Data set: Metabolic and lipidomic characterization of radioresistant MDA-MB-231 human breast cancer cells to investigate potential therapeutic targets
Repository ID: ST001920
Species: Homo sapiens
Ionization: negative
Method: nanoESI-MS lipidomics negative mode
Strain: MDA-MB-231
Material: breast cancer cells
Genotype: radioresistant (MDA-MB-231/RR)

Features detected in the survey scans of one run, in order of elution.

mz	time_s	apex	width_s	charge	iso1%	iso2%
1039.9	34	3.4e3	8	-	-	-
635.2	34	2.7e3	2	-	-	-
742.6	34	2.5e3	2	-	-	-
566.8	34	4.6e3	1	-	-	-
721.5	34	3.8e3	4	-	-	-
720.6	34	3.0e3	6	-	-	-
838.5	34	2.7e3	6	1	48	-
568.2	34	5.1e3	9	-	-	-
583.7	34	5.1e3	1	-	-	-
833.6	34	3.7e3	17	-	-	-
581.3	34	3.6e3	6	-	-	-
835.6	35	5.3e3	7	-	-	-
575.8	35	4.8e3	5	-	-	-
805.8	35	4.5e3	16	-	-	-
1068.6	35	3.3e3	7	-	-	-
744.6	35	3.0e3	10	-	-	-
641.1	35	2.9e3	8	-	-	-
549.4	35	2.7e3	4	-	-	-
582.2	35	5.8e3	10	-	-	-
590.0	35	5.3e3	5	-	-	-
511.0	35	4.9e3	8	-	-	-
632.4	35	4.0e3	11	-	-	-
539.9	35	3.2e3	4	-	-	-
575.5	35	2.7e3	2	-	-	-
637.1	35	2.6e3	4	-	-	-
511.2	35	3.8e3	2	-	-	-
552.1	35	3.8e3	6	-	-	-
600.2	35	3.5e3	11	-	-	-
1062.6	35	3.4e3	2	-	-	-
638.3	35	2.8e3	8	-	-	-
1055.8	35	2.4e3	1	-	-	-
1039.8	35	2.9e3	2	-	-	-
836.7	35	2.5e3	1	-	-	-
759.7	35	6.2e3	4	-	-	-
790.4	35	5.8e3	6	-	-	-
887.6	35	5.7e3	5	-	-	-
766.5	35	4.0e3	8	-	-	-
718.9	35	3.9e3	2	-	-	-
579.2	35	3.5e3	6	-	-	-
1064.5	35	3.3e3	8	-	-	-
